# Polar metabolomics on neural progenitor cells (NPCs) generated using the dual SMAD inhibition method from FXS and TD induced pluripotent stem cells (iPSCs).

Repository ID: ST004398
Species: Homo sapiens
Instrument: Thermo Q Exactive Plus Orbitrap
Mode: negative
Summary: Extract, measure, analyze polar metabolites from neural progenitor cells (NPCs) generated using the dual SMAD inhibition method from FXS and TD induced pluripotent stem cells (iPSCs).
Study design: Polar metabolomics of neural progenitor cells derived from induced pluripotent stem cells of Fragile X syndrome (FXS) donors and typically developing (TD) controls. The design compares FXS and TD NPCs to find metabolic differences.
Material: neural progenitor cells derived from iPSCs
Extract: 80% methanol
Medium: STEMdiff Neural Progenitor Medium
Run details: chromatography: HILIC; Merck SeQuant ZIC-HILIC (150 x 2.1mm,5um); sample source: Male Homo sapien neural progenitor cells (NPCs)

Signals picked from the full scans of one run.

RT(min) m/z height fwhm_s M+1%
3.01 217.084 3.2e5 7 -
3.01 132.029 3.0e5 10 -
3.01 108.044 2.9e5 37 -
3.01 197.057 2.9e5 18 -
3.01 171.030 2.8e5 4 -
3.01 176.093 2.5e5 18 -
3.01 148.014 2.4e5 16 -
3.01 215.057 2.4e5 17 -
3.01 122.024 2.3e5 33 -
3.01 134.059 2.3e5 14 -
3.01 96.032 2.1e5 6 -
3.01 101.982 1.8e5 9 -
3.01 188.065 1.8e5 18 -
3.01 169.061 1.8e5 10 -
3.01 129.045 1.8e5 21 -
3.01 198.041 1.7e5 6 -
3.01 217.109 1.7e5 9 -
3.01 106.004 1.7e5 6 -
3.01 193.036 1.6e5 7 -
3.01 219.052 1.6e5 13 -
3.01 71.012 1.6e5 18 -
3.01 142.061 1.6e5 10 -
3.01 195.067 1.5e5 10 -
3.01 120.032 1.5e5 13 -
3.01 178.081 1.4e5 9 -
3.01 151.025 1.4e5 9 -
3.01 251.069 1.4e5 6 -
3.01 299.126 1.3e5 10 -
3.01 205.109 1.2e5 21 -
3.06 427.290 2.6e5 20 -
3.06 91.039 1.4e5 7 -
3.06 103.998 1.4e5 10 -
3.08 94.037 1.8e5 7 -
3.08 115.002 1.8e5 7 -
3.08 142.050 1.7e5 28 -
3.08 122.032 1.4e5 7 -
3.08 182.963 1.4e5 9 -
3.09 426.287 9.2e5 24 -
3.11 297.153 2.1e5 105 -
3.11 170.996 1.9e5 7 -
3.13 220.084 3.7e5 3 -
3.13 162.041 2.1e5 10 -
3.13 212.075 1.8e5 9 -
3.13 233.079 1.3e5 4 -
3.18 147.030 1.1e6 9 -
3.18 159.030 9.0e5 13 -
3.18 151.050 7.8e5 34 -
3.18 118.003 7.3e5 6 -
3.18 124.014 7.2e5 6 -
3.18 188.093 6.6e5 34 -
3.18 143.035 6.1e5 13 -
3.18 135.011 4.5e5 17 -
3.18 215.093 4.1e5 13 -
3.18 174.041 4.0e5 11 -
3.18 164.057 3.9e5 10 -
3.18 163.025 3.4e5 6 -
3.18 106.043 3.3e5 21 -
3.18 164.065 3.2e5 37 -
3.18 186.041 3.2e5 11 -
3.18 216.052 3.1e5 10 -
3.18 175.025 2.9e5 28 -
3.18 201.041 2.8e5 11 -
3.18 174.030 2.8e5 9 -
3.18 154.025 2.7e5 21 -
3.18 215.057 2.6e5 9 -
3.18 197.057 2.5e5 10 -
3.18 171.030 2.5e5 7 -
3.18 188.046 2.4e5 9 -
3.18 170.071 2.4e5 10 -
3.18 195.067 2.2e5 13 -
3.18 181.051 2.1e5 11 -
3.18 179.093 2.1e5 46 -
3.18 203.068 2.0e5 11 -
3.18 151.025 1.9e5 6 -
3.18 147.075 1.7e5 21 -
3.18 96.019 1.7e5 10 -
3.18 290.116 1.5e5 50 -
3.18 254.069 1.5e5 4 -
3.18 262.095 1.4e5 10 -
3.18 274.095 1.3e5 6 -
3.20 137.046 7.9e5 11 -
3.20 123.030 6.1e5 9 -
3.20 136.014 5.6e5 11 -
3.20 119.035 4.9e5 7 -
3.20 132.029 4.8e5 6 -
3.20 106.036 4.6e5 7 -
3.20 139.014 3.9e5 11 -
3.20 83.032 3.7e5 19 -
3.20 151.070 3.6e5 14 -
3.20 192.077 3.5e5 13 -
3.20 72.008 3.5e5 46 -
3.20 134.054 3.4e5 14 -
3.20 134.046 3.2e5 14 -
3.20 129.029 3.1e5 16 -
3.20 190.081 2.8e5 14 -
3.20 195.052 2.7e5 20 -
3.20 166.025 2.6e5 13 -
3.20 188.082 2.6e5 9 -
3.20 101.982 2.4e5 14 -
3.20 165.030 2.3e5 11 -
3.20 160.087 2.3e5 27 -
3.20 112.014 2.1e5 13 -
3.20 217.109 2.1e5 7 -
3.20 134.058 2.0e5 6 -
3.20 103.029 2.0e5 26 -
3.20 174.086 2.0e5 20 -
3.20 178.081 1.8e5 9 -
3.20 142.061 1.8e5 16 -
3.20 178.025 1.8e5 27 -
3.20 243.064 1.7e5 4 -
3.20 143.081 1.6e5 13 -
3.20 185.057 1.5e5 10 -
3.20 165.066 1.5e5 27 -
3.20 143.070 1.4e5 13 -
3.25 96.968 1.5e5 10 -
3.27 94.037 1.9e5 11 -
3.27 103.998 1.7e5 10 -
3.30 157.086 1.4e5 10 -
3.32 176.038 6.3e5 19 -
3.32 357.062 2.7e5 17 -
3.32 73.028 1.9e5 14 -
3.32 212.075 1.6e5 10 -
3.32 80.010 1.3e5 6 -
3.34 162.959 2.6e5 53 -
3.34 220.101 1.2e5 11 -
3.42 199.062 6.1e5 13 -
3.42 209.067 2.5e5 11 -
3.42 199.098 2.3e5 112 -
3.42 156.031 1.9e5 7 -
3.42 145.014 1.8e5 13 -
3.42 163.050 1.8e5 14 -
3.42 165.030 1.7e5 7 -
3.42 153.041 1.7e5 24 -
3.42 139.069 1.5e5 9 -
3.42 229.092 1.5e5 11 -
3.42 296.090 1.3e5 4 -
3.42 193.036 1.3e5 10 -
3.44 117.020 1.0e6 13 -
3.44 200.093 1.0e6 13 -
3.44 89.013 8.6e5 21 -
3.44 156.056 8.6e5 20 -
3.44 158.071 7.9e5 23 -
3.44 158.035 6.2e5 21 -
3.44 148.062 5.5e5 23 -
3.44 118.003 4.4e5 20 -
3.44 147.055 4.3e5 14 -
3.44 158.054 4.2e5 21 -
3.44 212.057 4.0e5 21 -
3.44 144.019 3.8e5 10 -
3.44 108.032 3.7e5 20 -
3.44 106.043 3.1e5 7 -
3.44 197.057 3.0e5 11 -
3.44 187.098 2.9e5 13 -
3.44 188.082 2.7e5 10 -
3.44 181.051 2.7e5 13 -
3.44 140.034 2.5e5 14 -
3.44 186.067 2.4e5 11 -
3.44 192.041 2.3e5 13 -
3.44 176.093 2.3e5 29 -
3.44 129.045 2.0e5 14 -
3.44 109.051 2.0e5 27 -
3.44 173.065 2.0e5 14 -
3.44 198.041 2.0e5 7 -
3.44 134.059 1.9e5 10 -
3.44 174.049 1.8e5 10 -
3.44 103.029 1.8e5 11 -
3.44 208.062 1.7e5 10 -
3.44 217.109 1.6e5 14 -
3.44 226.092 1.5e5 13 -
3.44 192.052 1.5e5 10 -
3.44 205.109 1.5e5 6 -
3.44 217.092 1.3e5 6 -
3.44 150.049 1.3e5 6 -
3.44 109.998 1.3e5 7 -
3.46 134.046 3.7e5 30 -
3.46 192.088 3.0e5 13 -
3.46 154.025 2.9e5 11 -
3.46 119.048 2.8e5 21 -
3.46 153.066 2.7e5 29 -
3.46 188.046 2.6e5 11 -
3.46 148.070 2.5e5 13 -
3.46 148.014 2.3e5 11 -
3.46 195.088 2.2e5 13 -
3.46 141.020 2.1e5 9 -
3.46 171.030 2.1e5 20 -
3.46 181.072 2.0e5 14 -
3.46 185.057 2.0e5 9 -
3.46 120.032 2.0e5 19 -
3.46 162.041 1.9e5 13 -
3.46 219.052 1.7e5 11 -
3.46 206.057 1.2e5 6 -
3.49 106.036 3.2e5 13 -
3.49 108.027 1.6e5 19 -
3.51 212.075 1.7e5 11 -
3.51 102.055 1.6e5 9 -
3.56 130.050 1.3e5 6 -
3.58 172.957 3.6e5 66 -
3.58 73.028 1.8e5 31 -
3.58 96.968 1.5e5 9 -
3.58 220.101 1.4e5 10 -
3.58 228.932 1.3e5 47 -
3.61 87.044 5.4e5 57 -
3.61 132.029 4.2e5 21 -
3.61 96.032 1.7e5 10 -
3.61 124.998 1.5e5 7 -
3.61 223.083 1.3e5 6 -
3.61 205.109 1.3e5 6 -
3.63 100.998 9.0e5 7 -
3.63 112.998 2.2e5 14 -
3.63 198.954 2.1e5 41 -
3.63 96.019 1.9e5 7 -
3.63 153.041 1.7e5 33 -
3.63 173.065 1.4e5 10 -
3.63 80.024 1.4e5 7 -
3.65 106.048 4.9e5 41 -
3.65 220.084 3.7e5 3 -
3.65 163.050 2.2e5 6 -
3.65 178.025 2.0e5 9 -
3.65 162.041 1.7e5 6 -
3.65 148.087 1.6e5 13 -
3.65 208.062 1.6e5 6 -
3.65 244.095 1.5e5 6 -
3.65 91.039 1.5e5 16 -
3.65 214.092 1.5e5 7 -
3.65 157.086 1.4e5 14 -
3.65 259.131 1.3e5 4 -
3.68 150.055 2.7e5 17 -
3.68 124.047 1.7e5 14 -
3.68 130.086 1.4e5 10 -
3.70 133.991 1.7e5 13 -
3.70 94.037 1.5e5 33 -
3.73 191.082 4.2e5 21 -
3.73 106.035 2.0e5 6 -
3.73 122.032 1.5e5 6 -
3.73 220.936 1.3e5 37 -
3.75 192.052 2.0e5 7 -
3.75 142.061 2.0e5 20 -
3.75 139.070 1.5e5 17 -
3.75 171.102 1.5e5 20 -
3.75 295.131 1.3e5 4 -
3.77 124.998 1.2e5 6 -
3.80 112.984 2.3e5 51 -
3.80 199.081 1.5e5 7 -
3.80 130.086 1.4e5 6 -
3.82 103.998 2.2e5 26 -
3.82 129.018 1.7e5 6 -
3.82 91.039 1.5e5 6 -
3.87 106.035 2.3e5 14 -
3.89 198.954 2.3e5 24 -
3.89 182.963 1.4e5 11 -
3.89 106.004 1.2e5 6 -
3.92 135.970 2.6e5 179 -
3.92 96.968 1.9e5 6 -
3.92 126.055 1.6e5 11 -
3.94 108.044 3.4e5 78 -
3.94 215.057 3.1e5 33 -
3.94 188.082 2.5e5 17 -
3.94 122.024 2.3e5 44 -
3.94 192.041 2.1e5 19 -
3.94 147.075 1.9e5 41 -
3.94 148.087 1.8e5 7 -
3.94 209.067 1.7e5 14 -
3.94 136.990 1.7e5 13 -
3.94 108.027 1.5e5 16 -
3.94 229.120 1.2e5 6 -
3.96 103.029 2.1e5 20 -
3.96 185.111 1.3e5 9 -
3.99 192.033 4.2e5 20 -
4.01 106.043 3.3e5 10 -
4.01 163.025 2.3e5 34 -
4.01 258.921 2.0e5 56 -
4.01 93.019 1.6e5 13 -
4.01 160.014 1.5e5 9 -
4.01 195.088 1.4e5 6 -
4.04 220.084 4.2e5 4 -
4.04 240.089 3.9e5 29 -
4.04 106.043 3.8e5 40 -
4.04 149.071 3.1e5 62 -
4.04 193.036 2.2e5 13 -
4.04 238.073 2.0e5 17 -
4.04 151.025 2.0e5 24 -
4.04 208.072 1.6e5 6 -
4.04 321.122 1.5e5 4 -
4.04 306.111 1.4e5 4 -
4.04 238.093 1.3e5 4 -
4.04 279.111 1.3e5 6 -
4.04 247.084 1.3e5 4 -
4.06 162.022 7.7e5 20 -
4.06 134.046 4.0e5 17 -
4.08 109.051 2.3e5 24 -
4.11 190.061 4.5e5 43 -
4.11 178.072 4.3e5 78 -
4.11 152.082 3.7e5 33 -
4.11 186.041 3.1e5 29 -
4.11 192.088 2.9e5 34 -
4.11 186.067 2.8e5 37 -
4.11 188.046 2.7e5 16 -
4.11 170.071 2.6e5 44 -
4.11 163.069 2.3e5 57 -
4.11 181.051 2.3e5 19 -
4.11 190.081 2.2e5 23 -
4.11 167.045 2.0e5 17 -
4.11 178.081 2.0e5 13 -
4.11 102.055 1.8e5 17 -
4.11 198.041 1.8e5 6 -
4.11 208.062 1.8e5 16 -
4.11 203.068 1.7e5 17 -
4.11 96.976 1.7e5 6 -
4.11 188.065 1.7e5 14 -
4.11 97.051 1.5e5 7 -
4.11 133.014 1.5e5 9 -
4.11 205.109 1.5e5 19 -
4.11 223.083 1.5e5 6 -
4.11 229.092 1.3e5 4 -
4.11 293.116 1.2e5 4 -
4.11 213.097 1.2e5 6 -
4.13 176.093 3.0e5 54 -
4.13 170.996 2.4e5 68 -
4.13 103.039 2.2e5 17 -
4.13 173.065 1.6e5 17 -
4.13 394.066 2.4e5 13 16
4.18 222.105 2.3e5 17 -
4.18 326.066 2.3e5 16 -
4.18 442.213 5.3e5 13 -
4.20 117.019 1.0e6 4 -
4.20 76.987 8.8e5 17 -
4.20 73.015 5.3e5 154 -
4.20 84.019 5.1e5 21 -
4.20 85.003 5.0e5 16 -
4.20 126.030 4.6e5 44 -
4.20 72.992 4.0e5 20 -
4.20 127.014 3.6e5 14 -
4.20 132.029 3.3e5 6 -
4.20 156.041 3.0e5 26 -
4.20 129.029 2.8e5 26 -
4.20 181.072 2.5e5 26 -
4.20 215.105 2.5e5 14 -
4.20 126.066 2.5e5 26 -
4.20 148.014 2.1e5 18 -
4.20 443.205 2.1e5 13 -
4.20 178.025 2.0e5 7 -
4.20 167.045 1.9e5 8 -
4.20 109.998 1.7e5 10 -
4.20 93.019 1.7e5 8 -
4.20 271.131 1.6e5 6 -
4.20 195.088 1.6e5 6 -
4.21 232.120 1.6e5 6 -
4.21 498.041 1.4e5 18 -
4.21 242.079 1.3e5 6 -
4.22 125.071 4.3e5 139 -
4.22 188.082 2.2e5 14 -
4.22 96.019 2.1e5 16 -
4.22 79.955 2.0e5 8 -
4.22 112.998 1.9e5 6 -
4.22 143.081 1.8e5 17 -
4.22 174.049 1.5e5 10 -
4.25 463.192 1.0e6 18 20
4.25 260.094 6.2e5 21 -
4.25 304.084 2.8e5 17 8
4.25 431.189 1.3e5 24 -
4.27 94.037 2.1e5 41 -
4.27 132.011 1.5e5 6 -
4.27 71.012 1.5e5 6 -
4.27 91.039 1.2e5 6 -
4.28 440.216 2.2e5 17 -
4.30 112.984 2.1e5 13 -
4.30 223.100 1.7e5 20 -
4.30 169.097 1.3e5 7 -
4.32 96.976 1.9e5 7 -
4.32 130.086 1.6e5 7 -
4.32 185.111 1.3e5 6 -
4.32 439.212 1.0e6 17 -
4.34 110.974 7.0e5 13 -
4.34 189.003 4.5e5 16 -
4.34 410.113 2.6e5 11 -
4.37 159.030 1.1e6 43 -
4.37 200.057 1.1e6 28 -
4.37 203.093 1.0e6 58 -
4.37 204.088 9.6e5 58 -
4.37 205.073 9.5e5 55 -
4.37 118.003 9.2e5 6 -
4.37 176.046 9.1e5 55 -
4.37 211.073 9.0e5 16 -
4.37 230.104 8.8e5 6 -
4.37 135.019 8.4e5 58 -
4.37 176.057 8.2e5 57 -
4.37 169.051 8.2e5 36 -
4.37 243.100 7.8e5 16 -
4.37 239.105 7.7e5 16 -
4.37 199.073 7.6e5 77 -
4.37 162.030 7.6e5 77 -
4.37 232.084 7.0e5 3 -
4.37 255.100 6.8e5 10 -
4.37 226.073 6.7e5 7 -
4.37 218.068 6.6e5 48 -
4.37 185.046 6.6e5 44 -
4.37 201.089 6.5e5 10 -
4.37 117.045 6.4e5 43 -
4.37 189.041 6.3e5 11 -
4.37 172.070 6.2e5 37 -
